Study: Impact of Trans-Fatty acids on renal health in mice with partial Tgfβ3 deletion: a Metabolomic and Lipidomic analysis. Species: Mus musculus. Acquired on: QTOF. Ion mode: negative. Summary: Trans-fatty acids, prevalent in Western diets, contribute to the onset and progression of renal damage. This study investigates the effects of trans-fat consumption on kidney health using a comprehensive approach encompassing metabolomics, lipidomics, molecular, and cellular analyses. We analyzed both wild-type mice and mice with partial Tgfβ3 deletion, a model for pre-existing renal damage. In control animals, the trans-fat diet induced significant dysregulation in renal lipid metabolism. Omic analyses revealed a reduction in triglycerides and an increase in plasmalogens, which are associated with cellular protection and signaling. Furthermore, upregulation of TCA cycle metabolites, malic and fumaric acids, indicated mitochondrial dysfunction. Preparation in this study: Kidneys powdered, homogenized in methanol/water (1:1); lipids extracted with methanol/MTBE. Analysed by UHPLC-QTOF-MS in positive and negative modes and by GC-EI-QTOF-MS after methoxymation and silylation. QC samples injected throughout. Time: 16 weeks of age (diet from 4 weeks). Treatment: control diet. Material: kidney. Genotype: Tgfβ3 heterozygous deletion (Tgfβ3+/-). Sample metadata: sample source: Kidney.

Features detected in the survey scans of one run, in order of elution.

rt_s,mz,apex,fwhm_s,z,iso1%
558,948.990,2.2e3,6,2,83
558,120.939,9.8e2,91,-,-
559,971.992,9.0e2,7,2,100
562,373.046,9.5e2,32,-,-
563,262.859,1.3e3,32,-,-
563,207.975,9.5e2,16,-,-
564,118.993,3.3e3,333,-,-
564,92.921,2.8e3,24,-,-
564,473.284,2.3e3,19,1,33
564,310.931,1.8e3,329,-,-
564,528.237,1.7e3,9,-,-
564,420.844,1.7e3,152,-,-
564,529.238,1.6e3,9,-,-
564,426.968,1.6e3,19,-,-
564,635.410,1.4e3,13,-,-
564,180.900,1.3e3,142,-,-
564,553.270,1.3e3,13,-,-
564,550.185,1.0e3,14,-,-
564,533.241,9.6e2,10,-,-
565,114.989,2.9e3,332,-,-
565,495.324,2.6e3,10,1,29
565,353.202,2.2e3,378,1,26
565,117.000,2.2e3,20,-,-
565,564.251,2.1e3,13,1,38
565,611.320,2.1e3,9,1,38
565,531.239,2.0e3,10,-,-
565,554.223,1.6e3,17,1,36
565,338.875,1.6e3,25,-,-
565,525.239,1.4e3,10,-,-
565,159.982,1.4e3,43,-,-
565,90.905,1.3e3,23,-,-
565,861.672,1.3e3,9,1,62
565,916.620,1.3e3,14,1,61
565,554.264,1.3e3,13,1,50
565,137.899,1.2e3,19,-,-
565,597.305,1.0e3,11,-,-
565,563.331,9.9e2,10,-,-
565,629.259,8.5e2,16,-,-
566,560.215,3.5e3,14,-,-
566,304.914,3.2e3,447,-,-
566,136.910,2.2e3,29,-,-
566,906.595,1.5e3,13,1,64
566,126.937,1.5e3,15,-,-
566,562.296,1.3e3,10,-,-
566,530.239,1.3e3,10,-,-
566,122.931,1.2e3,30,-,-
566,530.267,9.3e2,6,-,-
567,135.902,3.1e3,24,-,-
567,552.267,2.9e3,14,-,-
567,235.926,2.6e3,355,-,-
567,352.856,2.3e3,21,-,-
567,110.982,1.6e3,128,-,-
567,320.887,1.6e3,463,-,-
567,94.918,1.3e3,10,-,-
567,974.932,1.1e3,46,-,-
567,209.928,1.0e3,122,-,-
567,508.875,9.7e2,13,-,-
567,218.872,9.0e2,9,-,-
567,174.878,8.9e2,100,-,-
568,269.131,1.7e3,63,-,-
568,239.905,1.4e3,82,-,-
568,896.567,9.9e2,9,1,52
568,176.978,9.4e2,38,-,-
568,291.883,8.7e2,51,-,-
569,561.217,1.0e3,18,-,-
569,218.868,9.8e2,220,-,-
569,150.963,9.0e2,14,-,-
570,546.189,2.3e3,18,1,41
570,307.856,1.6e3,406,-,-
571,151.895,1.1e3,140,-,-
572,253.919,2.0e3,31,-,-
573,225.006,1.2e3,41,-,-
575,160.989,1.8e3,52,-,-
575,544.966,9.3e2,72,-,-
576,792.493,1.4e3,20,-,-
576,176.952,1.0e3,28,-,-
580,874.589,1.4e3,16,1,50
580,241.058,1.0e3,71,-,-
581,920.595,3.0e3,17,1,52
582,121.029,9.3e2,105,-,-
583,160.975,9.4e2,24,-,-
583,326.904,9.1e2,119,-,-
586,146.961,1.3e3,17,-,-
590,744.047,1.7e3,232,-,-
590,433.966,8.5e2,46,-,-
591,352.861,1.8e3,38,-,-
592,255.011,3.1e3,217,1,14
592,915.599,1.1e3,32,-,-
593,671.030,9.4e2,238,-,-
595,430.006,1.4e3,226,-,-
597,672.027,1.1e3,241,-,-
598,152.900,8.6e2,44,-,-
600,725.122,1.4e3,154,-,-
600,225.916,1.0e3,230,-,-
600,427.859,8.5e2,185,-,-
604,651.104,1.2e3,175,-,-
604,176.952,8.8e2,18,-,-
606,844.486,1.6e3,15,1,50
608,568.262,1.5e3,16,1,45
608,549.337,1.4e3,12,-,-
608,97.932,1.3e3,19,-,-
609,558.233,2.0e3,12,1,37
609,175.962,9.8e2,51,-,-
610,226.998,1.7e3,52,-,-
610,181.926,1.5e3,155,-,-
610,756.076,1.2e3,133,-,-
611,225.005,1.2e3,76,-,-
611,972.587,1.1e3,13,1,61
612,726.119,8.9e2,185,-,-
613,564.344,1.1e3,11,-,-
614,310.964,1.2e3,16,-,-
615,503.066,1.5e3,164,-,-
616,577.086,1.1e3,192,-,-
616,561.338,9.4e2,10,-,-
617,572.231,1.0e3,12,-,-
618,746.045,1.4e3,184,1,56
618,570.235,1.4e3,10,-,-
619,670.029,1.5e3,242,-,-
621,352.857,1.6e3,15,-,-
627,381.233,9.9e2,429,-,-
628,180.917,1.3e3,150,-,-
630,429.048,2.1e3,173,-,-
630,330.953,1.9e3,166,-,-
630,310.962,1.3e3,12,-,-
631,193.030,8.7e2,177,-,-
632,233.861,8.6e2,246,-,-
633,357.027,1.5e3,166,-,-
634,363.927,1.3e3,160,-,-
636,295.992,1.4e3,163,-,-
638,598.008,1.2e3,178,-,-
638,383.353,1.0e3,31,-,-
638,114.949,9.2e2,91,-,-
639,254.937,3.3e3,235,-,-
639,356.030,2.5e3,165,-,-
639,1225.741,9.9e2,12,1,64
640,256.935,1.5e3,173,-,-
641,282.011,1.5e3,166,-,-
642,352.860,1.7e3,57,-,-
642,403.048,1.2e3,167,-,-
642,430.048,1.1e3,166,-,-
642,255.942,1.0e3,125,-,-
642,368.006,9.1e2,166,-,-
643,597.011,1.0e3,237,-,-
644,252.997,2.6e3,202,-,-
645,160.842,1.2e3,88,-,-
645,183.923,8.9e2,61,-,-
647,211.021,8.7e2,178,-,-
648,236.951,8.9e2,46,-,-
651,794.509,3.5e3,15,1,55
651,990.599,1.4e3,12,1,50
651,522.992,1.2e3,162,-,-
651,430.044,9.0e2,9,-,-
652,742.547,2.1e3,16,1,55
655,180.899,1.1e3,13,-,-
656,365.922,9.5e2,151,-,-
656,720.538,8.6e2,28,-,-
657,371.958,8.6e2,43,-,-
658,311.962,8.7e2,60,-,-
658,160.976,8.6e2,11,-,-
659,719.535,2.2e3,19,-,-
659,377.949,9.6e2,165,-,-
660,68.996,1.0e3,155,-,-
662,437.950,8.8e2,103,-,-
664,301.932,1.5e3,168,-,-
664,237.020,1.0e3,209,-,-
664,248.080,8.6e2,88,-,-
666,129.976,2.1e3,327,-,-
666,378.919,1.5e3,231,-,-
666,1068.668,1.5e3,14,1,56
666,330.031,1.2e3,156,-,-
668,818.066,2.1e3,241,-,-
668,256.938,1.4e3,8,-,-
671,448.976,1.3e3,218,-,-
671,221.975,9.5e2,14,-,-
672,402.976,1.2e3,216,-,-
672,225.006,9.5e2,17,-,-
672,291.883,9.2e2,21,-,-
673,820.064,1.9e3,236,-,-
673,194.923,1.4e3,211,-,-
673,146.963,1.1e3,11,-,-
674,393.172,1.3e3,87,-,-
675,226.966,1.5e3,152,-,-
675,800.137,1.3e3,234,-,-
676,521.992,2.5e3,168,-,-
676,239.905,1.0e3,70,-,-
676,326.904,8.9e2,125,-,-
676,151.896,8.5e2,66,-,-
677,291.903,9.3e2,8,-,-
678,799.140,1.5e3,196,-,-
678,327.183,9.3e2,10,-,-
679,283.008,1.0e3,115,-,-
681,327.184,1.4e3,573,-,-
681,975.607,9.8e2,16,-,-
684,846.501,2.2e3,15,1,59
684,974.602,1.5e3,15,-,-
686,381.987,2.0e3,247,-,-
687,143.898,1.2e3,63,-,-
688,449.971,1.9e3,169,-,-
688,881.525,1.6e3,32,1,55
688,801.136,1.1e3,237,-,-
688,773.143,1.1e3,39,-,-
688,891.477,9.5e2,33,-,-
689,292.981,9.0e2,10,-,-
690,860.610,1.2e3,19,-,-
690,144.923,1.0e3,188,-,-
690,714.553,9.9e2,14,1,58
690,289.907,9.9e2,172,-,-
690,797.518,9.2e2,33,-,-
691,760.557,1.9e3,11,1,53
692,890.473,1.3e3,28,-,-
693,299.935,3.0e3,238,-,-
693,685.529,2.5e3,32,1,53
693,819.067,1.5e3,239,-,-
693,444.021,9.2e2,234,-,-
696,841.502,2.8e3,19,1,58
699,370.003,2.0e3,244,1,37
700,625.107,9.2e2,234,-,-
700,94.919,8.5e2,50,-,-
701,160.989,1.4e3,153,-,-
702,880.085,9.4e2,150,-,-
703,793.503,1.9e3,21,1,53
703,821.064,1.1e3,216,-,-
703,262.860,9.6e2,85,-,-
703,465.920,9.1e2,78,-,-
704,291.901,9.8e2,40,-,-
705,221.975,9.3e2,25,-,-
705,311.962,8.6e2,42,-,-
707,374.955,2.5e3,169,-,-
707,176.951,9.7e2,14,-,-
708,158.893,9.5e2,256,-,-
709,533.023,1.8e3,245,-,-
709,745.048,1.1e3,244,-,-
710,235.943,3.5e3,767,-,-
710,255.941,1.1e3,22,-,-
710,878.088,1.1e3,186,-,-
710,142.897,9.7e2,270,-,-
710,256.952,9.1e2,25,-,-
711,242.944,2.9e3,313,-,-
712,376.951,1.4e3,175,-,-
712,446.906,9.1e2,194,-,-
712,386.983,8.7e2,159,-,-
713,765.575,1.7e3,28,-,-
713,180.900,1.3e3,63,-,-
714,352.860,1.9e3,90,-,-
714,433.967,8.8e2,67,-,-
715,734.553,2.6e3,31,1,37
715,329.958,1.3e3,158,-,-
715,291.883,9.2e2,32,-,-
716,420.844,1.3e3,45,-,-
717,763.560,2.7e3,23,1,47
717,134.894,8.7e2,179,-,-
720,217.861,1.0e3,99,-,-
722,523.989,1.3e3,166,-,-
726,394.891,1.2e3,193,-,-
728,146.962,1.1e3,13,-,-
728,698.557,1.1e3,13,1,50
729,316.948,1.5e3,96,-,-
730,310.965,1.5e3,200,-,-
730,146.958,1.2e3,15,-,-
731,570.466,1.4e3,16,1,45
731,1051.944,1.2e3,233,-,-
731,218.984,8.8e2,76,-,-
732,669.383,1.9e3,15,1,53
732,597.486,1.1e3,17,1,52
732,162.839,9.9e2,169,-,-
733,534.490,1.8e3,16,1,40
733,160.986,1.4e3,14,-,-
734,679.412,3.3e3,14,1,40
734,248.962,2.5e3,220,-,-
734,255.942,1.3e3,91,-,-
734,129.867,1.0e3,99,-,-
736,371.958,9.0e2,63,-,-
736,745.501,8.6e2,16,-,-
738,764.525,1.0e3,8,-,-
738,384.936,9.4e2,127,-,-
739,596.010,1.8e3,225,-,-
739,294.954,1.0e3,259,-,-
741,176.954,9.0e2,12,-,-
743,774.528,2.5e3,29,-,-
744,798.529,1.1e3,18,-,-
744,239.905,1.1e3,90,-,-
744,123.878,8.8e2,12,-,-
746,775.532,1.4e3,19,-,-
747,874.151,1.1e3,111,-,-
748,814.107,1.0e3,158,-,-
748,196.970,9.8e2,103,-,-
749,209.928,9.4e2,153,-,-
750,606.040,3.2e3,249,-,-
750,1019.513,1.7e3,38,1,58
750,219.968,1.6e3,243,-,-
750,805.526,1.4e3,10,1,65
750,831.093,1.0e3,133,-,-
750,401.975,9.7e2,211,-,-
750,862.548,9.6e2,29,-,-
751,829.096,2.5e3,252,-,-
751,960.476,2.0e3,35,-,-
751,829.496,1.4e3,24,-,-
751,847.489,1.4e3,25,-,-
751,295.992,1.3e3,80,-,-
751,1028.462,1.1e3,33,-,-
751,598.504,9.0e2,13,-,-
752,764.555,2.1e3,33,1,46
752,568.495,1.5e3,14,1,46
752,914.470,1.4e3,25,-,-
752,534.021,1.2e3,246,-,-
752,889.123,9.9e2,103,-,-
753,754.077,2.6e3,256,1,59
753,894.497,2.1e3,29,1,82
753,879.516,1.8e3,30,-,-
753,460.002,1.5e3,239,-,-
753,1013.497,1.4e3,34,-,-
753,861.544,1.4e3,30,-,-
753,1051.449,9.6e2,34,-,-
753,1087.499,8.8e2,38,-,-
753,929.531,8.8e2,22,-,-
754,738.537,2.2e3,19,-,-
754,830.094,2.2e3,166,-,-
754,828.480,1.6e3,25,-,-
754,982.457,1.4e3,36,1,99
754,1029.467,1.2e3,25,1,42
754,256.953,1.1e3,36,-,-
754,935.500,1.0e3,30,-,-
754,1081.484,9.6e2,39,-,-
755,828.095,3.4e3,236,-,-
755,680.058,2.5e3,253,-,-
755,945.509,2.3e3,28,1,75
755,842.492,9.7e2,32,-,-
755,906.536,9.1e2,30,1,52
756,199.900,1.9e3,100,-,-
756,413.003,1.2e3,178,-,-
756,831.510,1.1e3,27,-,-
756,863.541,1.0e3,25,-,-
756,890.489,9.0e2,31,1,82
756,897.489,8.8e2,31,1,58
757,915.476,1.8e3,30,1,55
757,961.480,1.6e3,31,-,-
757,225.006,1.0e3,73,-,-
757,889.497,9.2e2,22,-,-
758,739.533,2.0e3,28,-,-
758,751.576,1.3e3,20,-,-
759,681.059,1.6e3,252,-,-
759,292.983,8.7e2,41,-,-
760,807.511,1.4e3,27,1,71
760,244.973,8.6e2,50,-,-
761,264.966,3.5e3,259,-,-
761,843.515,1.6e3,24,1,50
761,108.989,8.8e2,42,-,-
762,804.479,3.1e3,19,1,49
762,872.467,1.3e3,23,1,57
762,780.482,9.6e2,17,-,-
763,820.517,2.6e3,25,-,-
763,265.972,1.7e3,251,-,-
763,608.039,1.2e3,165,-,-
763,340.985,8.7e2,106,-,-
766,821.514,1.2e3,26,-,-
767,822.533,1.4e3,21,1,44
769,385.981,3.3e3,243,-,-
769,607.041,1.8e3,190,-,-
771,738.533,1.8e3,16,-,-
771,499.969,1.1e3,280,-,-
772,201.896,9.0e2,223,-,-
773,682.057,1.2e3,252,-,-
773,225.006,1.0e3,17,-,-
773,61.989,9.4e2,29,-,-
774,832.536,8.5e2,57,-,-
775,771.517,3.3e3,52,1,51
775,795.517,1.6e3,20,1,58
777,160.842,1.1e3,52,-,-
777,129.867,9.2e2,64,-,-
777,194.924,8.7e2,37,-,-
782,818.515,1.2e3,34,-,-
783,221.975,8.9e2,26,-,-
784,176.951,9.0e2,31,-,-
785,949.504,3.5e3,18,1,56
785,916.528,1.0e3,45,1,58
786,810.512,2.4e3,13,1,55
786,795.953,8.8e2,79,-,-
787,459.004,2.3e3,247,-,-
787,768.497,2.3e3,18,-,-
787,162.839,8.7e2,64,-,-
788,694.482,2.8e3,16,-,-
788,1017.491,1.2e3,19,-,-
789,752.534,1.4e3,31,-,-
789,901.504,1.4e3,19,1,52
790,873.158,1.2e3,79,-,-
791,854.494,3.4e3,16,1,50
791,836.542,2.3e3,25,1,48
792,835.525,1.9e3,20,-,-
792,102.934,1.9e3,61,-,-
792,159.894,1.3e3,94,-,-
793,293.987,1.9e3,249,-,-
793,695.484,1.2e3,16,-,-
793,720.493,9.5e2,26,-,-
793,994.496,9.1e2,18,-,-
794,473.400,1.5e3,55,-,-
795,892.527,1.2e3,12,-,-
795,875.151,1.1e3,110,-,-
796,993.491,1.2e3,19,-,-
796,719.486,9.6e2,37,-,-
798,812.543,1.5e3,32,-,-
